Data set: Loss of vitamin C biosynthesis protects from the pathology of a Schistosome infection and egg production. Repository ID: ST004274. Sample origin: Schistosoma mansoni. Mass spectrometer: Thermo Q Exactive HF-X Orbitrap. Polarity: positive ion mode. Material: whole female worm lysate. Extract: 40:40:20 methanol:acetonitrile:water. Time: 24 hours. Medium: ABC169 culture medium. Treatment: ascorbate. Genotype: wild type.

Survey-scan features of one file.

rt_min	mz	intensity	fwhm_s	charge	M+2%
12.64	125.107	1.3e5	14	-	-
12.64	404.175	8.6e4	50	-	-
12.64	509.021	7.6e4	16	-	-
12.64	562.341	7.1e4	18	-	-
12.66	145.007	6.2e4	14	-	-
12.68	335.944	9.8e4	21	-	-
12.68	448.116	8.3e4	25	-	-
12.68	540.328	6.0e4	17	-	-
12.68	236.149	5.3e4	10	-	-
12.70	225.042	1.2e5	17	-	-
12.70	166.050	6.7e4	15	-	-
12.72	177.102	4.0e5	76	-	-
12.72	175.133	1.4e5	10	-	-
12.72	118.110	1.3e5	32	-	-
12.72	194.081	9.3e4	83	-	-
12.72	338.883	6.5e4	13	-	-
12.72	170.117	6.2e4	10	-	-
12.72	388.127	5.9e4	8	-	-
12.72	123.080	5.1e4	8	-	-
12.74	590.424	1.0e5	39	-	-
12.74	172.116	9.2e4	84	-	-
12.74	333.168	8.1e4	29	-	-
12.74	74.061	5.6e4	17	-	-
12.76	175.137	7.9e4	17	-	-
12.78	137.065	8.8e4	60	-	-
12.78	428.035	7.2e4	14	-	-
12.80	95.085	8.8e4	82	-	-
12.80	132.076	8.8e4	13	-	-
12.80	199.039	8.1e4	21	-	-
12.80	204.994	8.0e4	18	-	-
12.80	256.983	7.3e4	38	-	-
12.82	118.083	1.2e5	6	-	-
12.82	104.992	1.1e5	23	-	-
12.82	109.101	8.2e4	31	-	-
12.83	183.061	1.0e5	67	-	-
12.83	89.079	9.6e4	91	-	-
12.83	331.044	6.7e4	16	-	-
12.83	94.929	6.7e4	21	-	-
12.83	170.096	6.4e4	20	-	-
12.85	373.097	1.2e5	61	-	-
12.85	252.143	1.1e5	59	-	-
12.85	121.065	8.8e4	31	-	-
12.85	148.096	8.2e4	13	-	-
12.85	307.017	6.5e4	9	-	-
12.85	114.102	5.3e4	7	-	-
12.87	365.206	9.0e4	49	-	-
12.87	299.061	6.7e4	15	-	-
12.87	166.107	5.8e4	13	-	-
12.89	464.142	2.5e5	32	-	-
12.89	257.148	6.2e4	9	-	-
12.89	370.981	5.8e4	9	-	-
12.91	385.152	1.5e5	71	-	-
12.91	391.283	6.7e4	20	-	-
12.91	209.153	4.5e4	15	-	-
12.93	175.090	4.1e4	10	-	-
12.95	370.294	1.1e5	61	-	-
12.95	255.097	1.1e5	9	-	-
12.95	93.044	8.1e4	36	-	-
12.95	118.065	7.8e4	14	-	-
12.95	212.152	7.1e4	78	-	-
12.95	139.050	6.6e4	14	-	-
12.95	127.050	5.8e4	7	-	-
12.97	145.008	9.1e4	42	-	-
12.97	214.099	8.5e4	21	-	-
12.97	156.080	8.0e4	23	-	-
12.97	155.154	6.5e4	36	-	-
12.97	228.231	6.1e4	27	-	-
12.97	75.100	6.0e4	46	-	-
12.97	137.070	5.9e4	16	-	-
12.99	114.073	1.1e5	69	-	-
12.99	112.075	7.5e4	6	-	-
12.99	150.112	6.3e4	42	-	-
12.99	185.092	5.8e4	5	-	-
12.99	344.227	4.7e4	17	-	-
12.99	244.190	4.2e4	18	-	-
13.01	175.115	2.4e5	10	-	-
13.01	145.133	9.7e4	22	-	-
13.03	339.970	9.6e4	9	-	-
13.03	340.949	8.6e4	23	-	-
13.03	322.076	7.5e4	20	-	-
13.03	211.107	6.1e4	25	-	-
13.03	77.814	3.7e4	8	-	-
13.05	280.983	1.4e5	14	-	-
13.05	194.153	1.3e5	23	-	-
13.05	143.081	6.6e4	42	-	-
13.05	157.073	5.8e4	47	-	-
13.05	175.130	4.8e4	8	-	-
13.07	171.112	1.7e6	96	-	-
13.07	106.086	5.5e5	104	-	-
13.07	109.076	2.2e5	17	-	-
13.07	175.162	1.4e5	8	-	-
13.07	123.080	5.0e4	15	-	-
13.07	388.253	4.7e4	13	-	-
13.07	95.078	4.0e4	6	-	-
13.08	246.206	1.9e5	17	-	-
13.08	189.134	1.9e5	12	-	-
13.08	502.372	1.4e5	96	-	-
13.08	212.089	1.1e5	10	-	-
13.08	225.396	1.1e5	27	-	-
13.08	117.102	8.7e4	8	-	-
13.08	213.123	8.0e4	24	-	-
13.08	562.342	7.7e4	17	-	-
13.08	157.097	6.7e4	13	-	-
13.08	173.134	6.3e4	23	-	-
13.08	284.221	4.8e4	9	-	-
13.10	126.102	1.6e5	23	-	-
13.10	175.163	1.3e5	14	-	-
13.10	391.283	5.2e4	13	-	-
13.12	156.113	6.9e4	64	-	-
13.12	297.081	5.1e4	24	-	-
13.14	212.164	9.5e4	29	-	-
13.14	175.077	8.8e4	22	-	-
13.14	122.084	8.0e4	16	-	-
13.14	81.070	7.0e4	89	-	-
13.14	105.074	6.6e4	40	-	-
13.14	156.040	6.4e4	72	-	-
13.14	236.149	5.2e4	23	-	-
13.16	370.981	4.0e4	16	-	-
13.18	144.927	3.1e5	45	-	-
13.18	468.853	1.4e5	23	-	-
13.18	352.970	3.6e4	19	-	-
13.20	375.936	2.2e5	108	1	-
13.20	80.948	6.0e4	8	-	-
13.20	170.096	5.6e4	8	-	-
13.20	270.147	4.4e4	15	-	-
13.22	160.901	1.5e5	84	-	-
13.22	105.042	1.2e5	37	-	-
13.22	145.008	5.8e4	17	-	-
13.24	127.050	7.2e4	10	-	-
13.24	584.354	6.2e4	8	-	-
13.24	698.253	5.5e4	10	-	-
13.24	94.065	3.8e4	16	-	-
13.26	239.105	2.1e5	7	-	-
13.26	118.062	1.8e5	15	-	-
13.26	87.092	8.6e4	32	-	-
13.26	111.074	8.2e4	67	-	-
13.26	157.097	6.2e4	24	-	-
13.26	214.099	5.9e4	8	-	-
13.26	140.107	5.8e4	12	-	-
13.26	634.450	4.5e4	23	-	-
13.26	161.050	4.4e4	6	-	-
13.28	465.142	6.5e4	42	-	-
13.28	418.891	5.7e4	10	-	-
13.28	299.061	5.0e4	8	-	-
13.30	403.179	7.8e4	38	-	-
13.30	120.090	6.8e4	30	-	-
13.30	137.070	5.3e4	7	-	-
13.30	138.066	4.6e4	15	-	-
13.30	91.058	4.5e4	16	-	-
13.30	81.033	3.8e4	8	-	-
13.32	70.066	1.0e5	12	-	-
13.32	391.910	8.0e4	23	-	-
13.32	496.866	5.1e4	15	-	-
13.32	209.153	4.9e4	16	-	-
13.32	156.065	3.9e4	7	-	-
13.32	406.850	3.7e4	14	-	-
13.32	370.121	3.7e4	8	-	-
13.34	128.953	3.6e5	126	-	-
13.34	518.315	6.4e4	42	-	-
13.34	166.107	4.2e4	7	-	-
13.35	140.001	1.1e5	21	-	-
13.35	122.084	7.8e4	22	-	-
13.35	148.039	5.4e4	25	-	-
13.35	173.092	4.1e4	13	-	-
13.35	82.052	3.5e4	7	-	-
13.37	118.110	1.4e5	50	-	-
13.37	139.050	5.9e4	20	-	-
13.37	322.076	5.6e4	13	-	-
13.37	108.044	4.1e4	10	-	-
13.39	120.102	1.0e5	58	-	-
13.39	156.073	6.9e4	12	-	-
13.39	186.076	6.0e4	46	-	-
13.39	212.103	5.2e4	6	-	-
13.39	420.317	4.5e4	8	-	-
13.39	160.096	4.4e4	25	-	-
13.39	166.050	3.4e4	21	-	-
13.41	124.087	2.4e5	25	-	-
13.41	118.084	1.9e5	16	-	-
13.41	372.102	8.1e4	13	-	-
13.41	212.037	6.6e4	55	-	-
13.41	118.094	5.4e4	30	-	-
13.43	94.929	7.8e4	79	-	-
13.43	149.071	6.3e4	8	-	-
13.45	167.081	6.9e4	28	-	-
13.45	164.091	3.4e4	7	-	-
13.47	206.077	6.5e4	29	-	-
13.49	118.083	1.1e5	8	-	-
13.49	212.089	1.0e5	32	-	-
13.49	158.081	7.9e4	10	-	-
13.49	202.180	7.1e4	102	-	-
13.49	391.283	3.8e4	8	-	-
13.51	333.168	7.9e4	54	-	-
13.51	284.221	5.8e4	14	-	-
13.51	153.063	4.4e4	37	-	-
13.51	354.284	3.7e4	16	-	-
13.53	257.149	7.3e4	64	-	-
13.53	166.051	7.0e4	24	-	-
13.53	118.096	3.5e4	16	-	-
13.55	136.075	5.3e4	28	-	-
13.55	210.997	4.8e4	7	-	-
